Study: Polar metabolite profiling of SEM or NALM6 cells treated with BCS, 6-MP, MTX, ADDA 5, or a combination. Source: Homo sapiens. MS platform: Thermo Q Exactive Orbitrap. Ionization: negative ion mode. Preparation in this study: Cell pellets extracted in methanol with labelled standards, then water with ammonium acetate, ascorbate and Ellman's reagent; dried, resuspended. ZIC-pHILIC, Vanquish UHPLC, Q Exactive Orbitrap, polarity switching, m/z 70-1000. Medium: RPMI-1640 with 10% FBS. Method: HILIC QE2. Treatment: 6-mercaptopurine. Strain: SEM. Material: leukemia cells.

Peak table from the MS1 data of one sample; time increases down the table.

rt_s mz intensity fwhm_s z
957 91.022 3.9e5 335 -
957 89.024 3.3e5 20 -
960 135.031 6.3e5 26 -
968 141.003 2.2e5 19 -
968 335.008 2.0e5 24 1
974 94.981 2.1e6 14 -
984 111.010 3.9e5 8 -
984 89.025 3.4e5 16 -
988 94.981 2.0e6 6 -
993 94.981 2.0e6 14 -
994 111.010 3.8e5 17 -
994 89.024 3.3e5 9 -
996 363.978 7.1e5 19 1
996 80.965 5.3e5 16 -
998 94.981 1.9e6 6 -
1001 128.000 1.9e5 17 -
1007 80.965 5.2e5 5 -
1010 111.010 3.8e5 23 -
1010 105.020 3.6e5 31 -
1010 89.024 3.3e5 22 -
1013 80.965 5.5e5 50 -
1015 135.031 6.1e5 61 -
1024 91.022 3.3e5 30 -
1024 154.949 1.8e5 224 -
1025 128.000 2.1e5 116 -
1030 94.981 2.0e6 17 -
1035 111.010 3.5e5 8 -
1035 89.025 3.3e5 26 -
1035 118.944 3.1e5 217 -
1046 105.020 3.7e5 29 -
1049 91.022 3.1e5 23 -
1050 111.010 3.7e5 20 -
1053 172.959 2.6e5 230 -
1055 94.981 1.9e6 12 -
1057 135.031 6.2e5 43 -
1063 94.981 2.0e6 26 -
1063 111.010 3.5e5 6 -
1063 89.025 3.3e5 9 -
1067 111.010 3.4e5 8 -
1072 158.936 1.7e5 203 -
1078 80.965 5.4e5 14 -
1083 91.022 2.8e5 31 -
1087 135.031 5.7e5 8 -
1095 94.993 1.9e5 209 -
1106 80.012 4.3e5 6 -
1106 111.010 3.9e5 40 -
1108 140.980 8.6e5 6 -
1108 80.965 6.2e5 107 -
1108 895.373 1.8e5 10 -
1109 94.981 2.1e6 25 -
1109 365.993 2.2e5 21 1
1111 117.021 2.6e5 31 -
1113 162.954 4.3e5 9 -
1113 99.009 2.5e5 59 -
1113 127.005 2.3e5 7 -
1113 122.964 2.0e5 9 -
1115 228.840 2.4e5 3 -
1116 94.981 2.1e6 25 -
1118 80.012 1.7e6 41 -
1118 162.954 7.7e5 12 -
1118 229.027 1.8e5 8 -
1119 162.905 3.9e5 20 -
1119 228.948 3.4e5 14 -
1119 228.842 3.1e5 6 -
1119 140.935 2.2e5 36 -
1119 162.951 1.8e5 15 -
1120 248.895 4.5e5 24 -
1121 286.891 1.2e6 28 -
1121 162.967 7.6e5 30 -
1121 838.061 5.5e5 29 -
1121 288.888 4.3e5 22 -
1121 182.924 3.9e5 30 -
1121 162.970 3.6e5 26 -
1121 878.214 3.3e5 17 -
1121 122.973 2.7e5 12 -
1121 150.964 2.2e5 26 -
1121 555.809 2.1e5 5 -
1122 244.963 4.4e5 23 -
1122 354.860 3.1e5 26 -
1122 440.829 1.8e5 23 -
1122 368.384 2.1e6 21 -
1122 96.988 2.0e6 39 -
1122 376.907 1.9e6 28 1
1122 908.711 1.1e6 22 -
1122 246.898 1.1e6 32 -
1122 970.687 1.0e6 22 -
1122 352.863 9.9e5 28 -
1122 392.855 8.1e5 26 -
1122 171.962 7.6e5 33 -
1122 228.920 6.4e5 30 -
1122 931.697 6.4e5 22 -
1122 394.852 3.2e5 20 -
1122 122.964 3.1e5 14 -
1122 122.974 3.0e5 10 -
1122 211.954 2.7e5 29 -
1122 188.931 2.6e5 12 -
1122 580.814 2.4e5 19 -
1122 812.748 1.8e5 6 -
1122 127.005 1.7e5 9 -
1123 633.297 4.5e5 24 -
1123 588.836 3.5e5 23 -
1124 277.925 1.5e6 25 -
1124 230.936 1.4e6 30 -
1124 336.901 1.4e6 26 -
1124 82.975 1.2e6 30 -
1124 237.933 6.7e5 28 -
1124 164.979 6.2e5 36 -
1124 560.317 5.1e5 24 -
1124 163.016 4.7e5 26 -
1124 683.443 4.7e5 14 -
1124 767.418 4.1e5 23 -
1124 124.973 3.7e5 36 -
1124 454.352 2.9e5 17 -
1124 375.923 2.6e5 21 -
1124 243.979 2.5e5 18 -
1124 228.917 2.3e5 6 -
1124 99.006 2.3e5 29 -
1124 123.005 1.8e5 20 -
1124 401.080 1.8e5 15 -
1125 548.829 3.9e5 22 -
1125 580.313 3.4e5 22 -
1125 696.774 2.6e5 20 -
1125 652.791 2.4e6 24 -
1125 453.850 1.9e6 22 -
1125 897.708 1.2e6 22 -
1125 526.829 1.1e6 20 -
1125 269.928 9.2e5 30 -
1125 666.282 7.9e5 13 1
1125 295.405 6.2e5 25 -
1125 686.280 6.0e5 19 -
1125 873.382 5.7e5 9 -
1125 983.677 5.4e5 22 -
1125 458.827 4.9e5 26 -
1125 754.087 4.6e5 25 -
1125 420.864 2.8e5 20 -
1125 692.785 2.8e5 21 -
1125 654.792 2.7e5 14 -
1125 931.195 2.6e5 13 -
1125 484.851 2.6e5 28 -
1125 402.372 2.6e5 4 -
1125 909.713 1.9e5 9 -
1125 246.943 1.9e5 22 -
1125 527.331 1.7e5 20 -
1126 402.872 1.3e6 26 -
1126 296.919 6.4e5 29 -
1127 844.727 1.8e6 19 -
1127 416.900 1.5e6 25 -
1127 163.965 1.4e6 33 -
1127 864.723 1.1e6 20 1
1127 203.987 1.1e6 32 -
1127 480.853 1.1e6 22 -
1127 482.871 1.1e6 23 1
1127 309.951 1.1e6 25 -
1127 184.969 9.7e5 38 -
1127 144.977 9.0e5 32 -
1127 860.051 5.8e5 16 -
1127 719.265 5.6e5 23 2
1127 91.639 4.9e5 22 -
1127 402.884 4.0e5 25 -
1127 449.861 3.5e5 19 -
1127 315.402 2.7e5 19 -
1127 498.819 2.6e5 22 -
1127 225.969 2.5e5 7 -
1127 335.398 2.3e5 16 -
1127 163.995 2.2e5 33 -
1127 608.791 2.2e5 4 -
1127 620.815 2.1e5 12 -
1127 91.638 2.0e5 28 -
1127 673.798 1.9e5 19 2
1127 832.744 1.7e5 7 -
1128 401.370 1.8e6 23 -
1128 269.958 1.7e6 25 -
1128 522.863 6.5e5 20 -
1128 400.904 1.9e5 23 -
1128 310.935 2.5e6 28 -
1128 348.388 2.2e6 24 1
1128 877.712 1.3e6 20 -
1128 180.927 1.2e6 32 -
1128 802.741 6.7e5 17 -
1128 185.977 4.9e5 30 -
1128 272.922 4.7e5 13 -
1128 772.249 4.5e5 22 2
1128 468.855 3.6e5 24 -
1128 706.784 2.4e5 7 -
1128 628.831 2.3e5 13 -
1128 661.450 1.8e5 10 -
1128 567.831 1.7e5 19 -
1128 230.948 1.7e5 16 -
1128 527.831 1.7e5 3 -
1129 256.927 8.1e5 29 -
1129 335.900 2.4e6 28 -
1129 312.914 2.0e6 29 1
1129 758.758 1.4e6 23 1
1129 164.965 1.3e6 32 -
1129 613.301 8.1e5 17 -
1129 362.892 6.0e5 25 -
1129 789.408 5.9e5 23 -
1129 739.261 5.3e5 23 -
1129 792.245 4.8e5 23 -
1129 334.875 4.4e5 26 -
